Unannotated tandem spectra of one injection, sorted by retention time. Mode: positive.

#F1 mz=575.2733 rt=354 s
- Major (>30%): 573.3945,573.3388,516.3865,496.4204,495.3841,455.3331,307.2258,175.0944,133.0834
- Moderate (10-30%): 295.6929

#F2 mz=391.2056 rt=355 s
- Major (>30%): 311.2537
- Moderate (10-30%): 312.2567
- Minor (<10%): 373.1976,311.3653,284.2328,226.2263,222.0448,190.0711,107.1025,95.0471

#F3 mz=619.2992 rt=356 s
- Major (>30%): 619.3074
- Minor (<10%): 617.2939,540.4357,540.4047,539.4116,539.3517,500.3596,499.3599,319.2266,133.0852

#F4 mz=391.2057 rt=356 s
- Major (>30%): 312.2559,311.2536
- Moderate (10-30%): 391.2115,356.2684
- Minor (<10%): 371.0185,354.7354,352.2848,343.3422,240.2251,133.0838

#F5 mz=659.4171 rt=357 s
- Major (>30%): 561.3981,341.2076,338.2649
- Moderate (10-30%): 562.4010,342.2116
- Minor (<10%): 659.4229,382.2333,339.2684

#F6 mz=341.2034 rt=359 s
- Major (>30%): 341.2070
- Minor (<10%): 339.3466,339.2260,320.9097,297.3057,297.1648,279.0946,240.2302,238.2127,183.1985

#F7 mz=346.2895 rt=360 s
- Major (>30%): 346.2937,240.2307
- Moderate (10-30%): 241.2345
- Minor (<10%): 318.2985,212.2353

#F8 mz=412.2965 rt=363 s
- Major (>30%): 412.3009
- Moderate (10-30%): 333.2972
- Minor (<10%): 334.3005,152.0999,151.0951,133.0853,99.1165,89.0592,86.1033,85.1012

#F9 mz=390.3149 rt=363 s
- Major (>30%): 390.3183,241.2336,240.2313
- Moderate (10-30%): 311.2547
- Minor (<10%): 388.2833,362.3233,312.2541,212.2386

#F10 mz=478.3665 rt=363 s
- Major (>30%): 478.3715,399.3054,240.2299
- Moderate (10-30%): 434.3438,355.2784,241.2350
- Minor (<10%): 435.2359,400.3121

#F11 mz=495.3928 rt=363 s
- Major (>30%): 478.3733,255.2491,254.2465,240.2295
- Minor (<10%): 493.3853,493.2767,479.3710,451.2083,355.2788,241.2327

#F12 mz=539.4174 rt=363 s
- Major (>30%): 255.2499,254.2471
- Moderate (10-30%): 537.4235,536.4128,522.3950
- Minor (<10%): 493.3921,492.3863,256.2558,240.2288

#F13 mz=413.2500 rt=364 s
- Major (>30%): 334.3039,333.2976,151.0944
- Moderate (10-30%): 133.0843
- Minor (<10%): 333.3602,89.0614

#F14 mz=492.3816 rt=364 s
- Major (>30%): 254.2453
- Moderate (10-30%): 492.3836,255.2513
- Minor (<10%): 448.3584

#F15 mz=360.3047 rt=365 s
- Major (>30%): 360.3096,254.2460
- Moderate (10-30%): 255.2500

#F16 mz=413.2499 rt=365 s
- Major (>30%): 333.2968,151.0942
- Moderate (10-30%): 334.3011
- Minor (<10%): 127.1473,85.0995

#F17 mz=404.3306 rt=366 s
- Major (>30%): 254.2453
- Moderate (10-30%): 404.3339,255.2500
- Minor (<10%): 212.2325

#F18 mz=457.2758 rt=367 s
- Major (>30%): 377.3246
- Moderate (10-30%): 378.3250,195.1223
- Minor (<10%): 379.3290,177.1129,133.0845

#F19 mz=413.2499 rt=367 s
- Major (>30%): 333.2980,151.0948
- Moderate (10-30%): 334.3010
- Minor (<10%): 319.2804,231.0558,152.1021,133.0840

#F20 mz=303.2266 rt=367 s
- Major (>30%): 258.2273,257.2263
- Moderate (10-30%): 301.2137,255.2141,209.1904,193.1182,173.1309,135.1159,123.1200,109.0988

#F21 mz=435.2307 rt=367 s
- Major (>30%): 355.2803
- Moderate (10-30%): 435.2318,356.2853

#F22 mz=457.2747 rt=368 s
- Major (>30%): 377.3257
- Moderate (10-30%): 378.3298,195.1217
- Minor (<10%): 177.1110,133.0829

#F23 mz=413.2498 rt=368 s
- Major (>30%): 333.2992,151.0958
- Moderate (10-30%): 334.2974
- Minor (<10%): 335.3061,231.0494,152.0951,133.0839

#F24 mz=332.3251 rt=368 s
- Major (>30%): 332.3297
- Minor (<10%): 285.1940,243.1349,241.2726,240.2661,229.1208,216.1107,203.1032,136.1099,91.0536

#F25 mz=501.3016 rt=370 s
- Major (>30%): 421.3516
- Moderate (10-30%): 422.3549,239.1467
- Minor (<10%): 240.1539,177.1117,133.0862,89.0585

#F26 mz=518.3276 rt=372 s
- Major (>30%): 438.3785,421.3534
- Moderate (10-30%): 516.3818,515.3585,471.3386,439.3777,422.3533,377.3236,239.1439,177.1080

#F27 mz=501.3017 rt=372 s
- Major (>30%): 421.3502
- Moderate (10-30%): 422.3582,239.1488,133.0850
- Minor (<10%): 423.3582,315.2794,177.1096

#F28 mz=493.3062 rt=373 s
- Major (>30%): 493.3096
- Moderate (10-30%): 229.2171
- Minor (<10%): 491.2668,446.2857,435.2395,287.2573,240.2364,227.2020,177.1070,161.1232

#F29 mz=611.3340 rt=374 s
- Major (>30%): 531.3839
- Moderate (10-30%): 532.3889,487.3578
- Minor (<10%): 533.3887

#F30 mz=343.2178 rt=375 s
- Major (>30%): 325.2090
- Moderate (10-30%): 303.2283,262.0995,240.2268,229.2002,215.1733,143.1333,123.1193
- Minor (<10%): 341.2726,159.1134

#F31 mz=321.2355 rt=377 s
- Major (>30%): 321.2385,303.2334,275.2386,257.2262,193.1244
- Moderate (10-30%): 306.7755,201.1596,135.1171,134.1002,109.1029

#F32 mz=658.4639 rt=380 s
- Major (>30%): 576.4139,575.4117,227.1990
- Moderate (10-30%): 228.2066
- Minor (<10%): 641.4497,577.4237,531.3823,133.0847

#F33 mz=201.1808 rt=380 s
- Major (>30%): 201.1836
- Minor (<10%): 199.1678,159.1377,139.1089,103.0751,89.0629,85.1001

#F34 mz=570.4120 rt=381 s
- Major (>30%): 570.4196,227.1999
- Moderate (10-30%): 553.3890,488.3631,487.3585,228.2030
- Minor (<10%): 554.3912,489.3647,133.0878

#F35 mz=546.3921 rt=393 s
- Major (>30%): 546.3954,529.3751
- Moderate (10-30%): 530.3740,403.2252,291.2300,228.1215,165.0922,133.0870
- Minor (<10%): 247.2042,177.1135

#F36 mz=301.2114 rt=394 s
- Major (>30%): 301.2128,299.3468,173.1299
- Moderate (10-30%): 241.1536,227.2484,193.1195,181.0825,147.1181,96.0867,81.0740

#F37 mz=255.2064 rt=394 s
- Major (>30%): 215.1971,173.1312
- Moderate (10-30%): 215.1128,199.1452,195.0997,186.1344,185.1357,179.1766,159.1098,121.0989

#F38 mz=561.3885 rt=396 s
- Major (>30%): 561.3951
- Moderate (10-30%): 559.2843,479.3950
- Minor (<10%): 480.3917,265.1560,177.1080,168.1042,165.0887,133.0874,125.0780

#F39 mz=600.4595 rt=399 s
- Major (>30%): 600.4658
- Moderate (10-30%): 583.4395
- Minor (<10%): 584.4462,539.4160,257.2452,221.1336,177.1119,134.0875,133.0856,89.0586

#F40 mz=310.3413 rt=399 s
- Major (>30%): 310.3451

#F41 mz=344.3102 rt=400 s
- Major (>30%): 344.3127,106.0853
- Moderate (10-30%): 283.2657,88.0733
- Minor (<10%): 342.2934,301.0609,284.2598,283.1871,272.1604,246.8467

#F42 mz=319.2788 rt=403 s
- Major (>30%): 319.2826,151.0957,89.0595
- Moderate (10-30%): 133.0852
- Minor (<10%): 257.2444,169.1948,152.0992,107.0700,85.0993

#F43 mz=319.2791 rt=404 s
- Major (>30%): 319.2818,151.0953,133.0844,89.0594
- Moderate (10-30%): 169.1920
- Minor (<10%): 301.2134,257.2481,213.2164,152.1009

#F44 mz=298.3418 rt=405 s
- Major (>30%): 298.3443
- Minor (<10%): 281.2392,263.2388,253.2542,233.2272,203.1738,193.1783,153.1259,113.9721,111.1142

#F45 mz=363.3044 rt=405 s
- Major (>30%): 361.3596,195.1204,133.0854,89.0560
- Moderate (10-30%): 347.2367,301.2171,226.2150,196.1286,107.0667,97.1232

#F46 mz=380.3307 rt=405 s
- Major (>30%): 363.3095
- Moderate (10-30%): 364.3141,344.2243,195.1211,89.0599
- Minor (<10%): 378.3290,321.2142,301.2723,196.1295,195.1910

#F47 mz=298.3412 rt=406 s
- Major (>30%): 298.3450
- Minor (<10%): 283.3365,283.2643,281.2484,263.2392,257.2834,240.1441,133.1026

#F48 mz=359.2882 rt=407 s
- Major (>30%): 359.2916,342.2920,341.2799,268.2957,257.1852,231.1719,205.1598,187.1485,123.1226,117.0704

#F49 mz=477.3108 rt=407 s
- Major (>30%): 477.3169
- Moderate (10-30%): 475.8092,475.3032
- Minor (<10%): 475.3477,474.3401,245.1892,215.1707,178.1099,177.1101,133.0868

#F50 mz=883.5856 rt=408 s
- Major (>30%): 883.5948
- Minor (<10%): 881.5824,880.6749,880.5735,879.6477,823.5735,472.2315,314.3666,313.3675,312.3680

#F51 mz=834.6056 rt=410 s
- Major (>30%): 834.6161,392.3058,312.3611
- Moderate (10-30%): 832.5953,831.5179,831.4806,780.5676,426.2582,291.2277,247.2156

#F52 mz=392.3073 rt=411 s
- Major (>30%): 392.3093,390.2685,195.1237
- Moderate (10-30%): 377.3195,333.2954,267.1884,248.1454,217.2014,189.1204,151.0912

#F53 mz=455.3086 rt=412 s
- Major (>30%): 455.3142
- Moderate (10-30%): 453.2877,151.0743
- Minor (<10%): 409.3043,221.1498,219.1404,207.1366,163.1082,161.1329,159.1127

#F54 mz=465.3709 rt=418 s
- Major (>30%): 283.1734
- Moderate (10-30%): 284.1725,240.1492,227.1979,177.1085,133.0858
- Minor (<10%): 465.3753,287.6993,239.1431,87.0428

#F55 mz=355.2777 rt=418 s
- Major (>30%): 355.2798
- Moderate (10-30%): 331.3019,313.2908,263.2315
- Minor (<10%): 332.3111,314.2958,228.1215,151.1422,97.0987,97.0468

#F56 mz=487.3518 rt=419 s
- Major (>30%): 487.3543
- Minor (<10%): 485.7970,485.3078,309.7117,296.2965,287.0505,255.2195,121.0608,90.0636,89.0623

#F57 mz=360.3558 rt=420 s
- Major (>30%): 268.2975
- Moderate (10-30%): 269.2992,206.1110,175.1542
- Minor (<10%): 324.9832,303.2382,296.2892,259.2477,231.1407,228.1137

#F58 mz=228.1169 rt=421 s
- Major (>30%): 228.1193
- Minor (<10%): 211.2067,187.1022,185.1512,135.1093,131.1003,125.0947,103.0796,89.0575,85.0985

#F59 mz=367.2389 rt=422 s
- Major (>30%): 367.2434
- Minor (<10%): 343.2211,326.2118,325.2087,321.2623,321.1774,282.1245,269.2240,215.1356,201.1490

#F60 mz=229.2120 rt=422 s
- Major (>30%): 229.2159
- Moderate (10-30%): 191.1765,172.0699
- Minor (<10%): 202.0299,163.0603,124.9510

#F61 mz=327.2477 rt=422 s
- Major (>30%): 327.2503,127.1104
- Minor (<10%): 128.1128

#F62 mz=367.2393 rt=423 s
- Major (>30%): 367.2419
- Minor (<10%): 365.2589,349.9754,331.2383,325.2094,325.1834,306.0281,293.1490,201.1438,197.1275

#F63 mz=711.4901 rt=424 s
- Major (>30%): 708.4995,708.4589,367.2384
- Moderate (10-30%): 708.9681,642.4129,621.3480,570.3723,263.1964,210.1413,199.1243

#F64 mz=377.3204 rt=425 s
- Major (>30%): 377.3248,195.1212
- Moderate (10-30%): 315.2855,178.1162,151.0992,89.0565
- Minor (<10%): 375.2808,375.2468,316.9196,133.0886

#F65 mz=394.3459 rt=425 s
- Major (>30%): 377.3230
- Moderate (10-30%): 378.3294,271.2628,133.0862,89.0640
- Minor (<10%): 375.2296,334.2945,217.1109,195.1210,90.0602

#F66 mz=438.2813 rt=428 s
- Major (>30%): 438.2831,393.3494,249.1821,205.1943,203.1779,191.1764,189.1651,95.0861
- Moderate (10-30%): 421.3535,247.1644

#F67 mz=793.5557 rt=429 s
- Major (>30%): 793.5623
- Minor (<10%): 791.5485,790.6029,707.4813,677.4293,609.8755,609.3753,510.2921,177.1145,132.1082

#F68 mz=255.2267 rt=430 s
- Major (>30%): 237.2211,219.2082
- Moderate (10-30%): 185.1527,157.1256,153.1232,135.1153,109.0985,107.0990,97.0647,84.9667

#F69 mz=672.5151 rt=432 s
- Major (>30%): 672.5247
- Moderate (10-30%): 459.2790,133.0854
- Minor (<10%): 589.4229,460.2747,228.1223,221.1373,177.1144,175.0999,89.0597

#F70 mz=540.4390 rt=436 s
- Major (>30%): 540.4455,327.1996
- Moderate (10-30%): 523.4260,497.3580,328.2004,177.1095,133.0858,89.0603
- Minor (<10%): 538.3607,283.1736

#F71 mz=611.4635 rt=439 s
- Major (>30%): 611.4725,305.2449,259.2417,133.0838
- Moderate (10-30%): 285.2759,260.2462,221.1387,177.1123,89.0575
- Minor (<10%): 415.2533

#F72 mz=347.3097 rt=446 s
- Major (>30%): 347.3124,305.2448,151.0953,89.0591
- Moderate (10-30%): 306.2489,259.2404,133.0873
- Minor (<10%): 285.2751,260.2433,152.0995

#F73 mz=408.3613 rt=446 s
- Major (>30%): 391.3384
- Moderate (10-30%): 392.3420,347.3167,195.1198
- Minor (<10%): 393.3463,348.3148,151.0959,133.0859,89.0584

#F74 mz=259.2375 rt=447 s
- Major (>30%): 259.2404,189.1620,177.1623
- Moderate (10-30%): 178.1658,135.1170
- Minor (<10%): 203.1765,163.1479,125.1312

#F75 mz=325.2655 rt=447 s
- Major (>30%): 323.2849,260.2357,230.0412

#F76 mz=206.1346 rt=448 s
- Major (>30%): 206.1364
- Moderate (10-30%): 188.1270
- Minor (<10%): 203.1770,189.1322,171.1208,170.1181,162.9706,153.9564,103.0714,102.0554

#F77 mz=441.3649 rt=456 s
- Major (>30%): 217.1963,205.1937,203.1759,191.1708,178.1152,177.1107,161.1279,133.0887,109.0998,89.0605

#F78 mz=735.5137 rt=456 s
- Major (>30%): 735.5215
- Moderate (10-30%): 650.9243,650.4232
- Minor (<10%): 733.5008,708.3665,672.9376,672.4327,651.4226,244.0340,117.0896

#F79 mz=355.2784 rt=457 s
- Major (>30%): 355.2821,331.3000
- Moderate (10-30%): 332.3032,313.2861,298.3481,200.2347,155.1413,147.0820,128.1100,101.0411

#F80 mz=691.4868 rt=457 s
- Major (>30%): 691.4939
- Moderate (10-30%): 628.4075
- Minor (<10%): 689.4606,667.9285,667.3822,651.9313,629.4243,628.9181,395.2648,371.8002

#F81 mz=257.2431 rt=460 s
- Major (>30%): 257.2463
- Moderate (10-30%): 241.0410,223.0659,173.1551,145.1242,140.1102
- Minor (<10%): 214.0846

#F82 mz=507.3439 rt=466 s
- Major (>30%): 232.1686,177.1404,133.1078,89.0744
- Moderate (10-30%): 481.3476,357.3971,286.3159,254.1849,221.1785,113.1499

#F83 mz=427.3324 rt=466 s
- Major (>30%): 425.4011,409.4270,269.1812,228.1575,227.0005,217.2312,207.2126,192.2128,178.2010,161.1548

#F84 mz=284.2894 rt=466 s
- Major (>30%): 265.2988,247.2818,153.1526,135.1394
- Moderate (10-30%): 266.2981,181.1874,171.1666,163.1757,143.1283,107.1049

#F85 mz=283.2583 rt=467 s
- Major (>30%): 265.2989,171.1654,129.1144
- Moderate (10-30%): 247.2866,209.2273,167.1706,167.1546,139.1335,127.1311,125.1128

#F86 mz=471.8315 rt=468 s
- Major (>30%): 463.8289,463.3187,351.1950,344.2482,326.3050,321.2337,199.1264,188.1251,133.0849,97.1011

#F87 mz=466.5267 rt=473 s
- Major (>30%): 466.5310
- Moderate (10-30%): 226.2131
- Minor (<10%): 451.4246,322.3188,298.3467,287.2708,270.2414,269.2544,227.2162,98.9860

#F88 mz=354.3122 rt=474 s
- Major (>30%): 354.3168,331.3022
- Moderate (10-30%): 332.3027,313.2906
- Minor (<10%): 300.0298,298.0358,296.2886,295.2804,147.0823,99.0632

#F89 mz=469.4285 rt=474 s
- Major (>30%): 469.4329,467.5377,466.5334,287.2673,269.2585,226.2144
- Moderate (10-30%): 451.4250,270.2408,227.2173
- Minor (<10%): 452.4200

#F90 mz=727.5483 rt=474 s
- Major (>30%): 727.5457
- Moderate (10-30%): 724.4795,724.1154,661.3109,656.4097,313.3061,269.2820,177.1158,141.1619,134.0894

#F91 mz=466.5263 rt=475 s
- Major (>30%): 298.3477,287.2646,269.2616,228.1209,226.2157,214.2536
- Moderate (10-30%): 464.4194,451.4216,272.2654,227.2182

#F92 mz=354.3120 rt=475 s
- Major (>30%): 332.3032,331.3012,313.2910
- Moderate (10-30%): 352.3916,336.3098,295.2845,251.2683,113.0751,111.0621,99.0618

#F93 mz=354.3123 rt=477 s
- Major (>30%): 354.3151,331.3012
- Moderate (10-30%): 313.2944
- Minor (<10%): 332.3093,314.2816,295.2773,147.0815,103.0574,103.0424,101.0368

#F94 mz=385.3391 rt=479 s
- Major (>30%): 367.3362,205.1910,159.1178
- Moderate (10-30%): 368.3411,227.1725,226.1768,219.2079,215.1743,173.1302,147.1211

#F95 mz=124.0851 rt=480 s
- Major (>30%): 124.0868
- Minor (<10%): 116.9758,115.9603

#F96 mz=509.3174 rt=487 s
- Major (>30%): 509.3133
- Moderate (10-30%): 507.6859,336.2467,243.1513,210.1130,133.0857
- Minor (<10%): 419.2234,377.2167,146.1006,89.0588

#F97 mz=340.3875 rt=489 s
- Major (>30%): 340.3912
- Minor (<10%): 338.3482,326.1120,324.1275,321.3122,283.3089,220.2151,183.1369,160.0735

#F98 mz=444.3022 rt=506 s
- Major (>30%): 444.3034
- Moderate (10-30%): 401.3285,177.1116,133.0863
- Minor (<10%): 442.3261,265.1822,239.1412,228.1190,166.0885,99.1168

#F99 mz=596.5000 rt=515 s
- Major (>30%): 580.4882,579.4767,133.0848
- Moderate (10-30%): 369.7598,359.0058,242.2637,228.1196,197.2247,177.1116,89.0567

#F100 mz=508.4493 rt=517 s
- Major (>30%): 508.4535,492.4277,491.4303,298.3443,284.3225,228.1197,133.0851,117.0888
- Moderate (10-30%): 184.8914,138.9094

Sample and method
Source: Homo sapiens
Instrument: maXis
Preparation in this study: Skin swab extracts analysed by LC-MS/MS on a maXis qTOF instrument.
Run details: material: skin swab extract
Title: skin swabs
Accession: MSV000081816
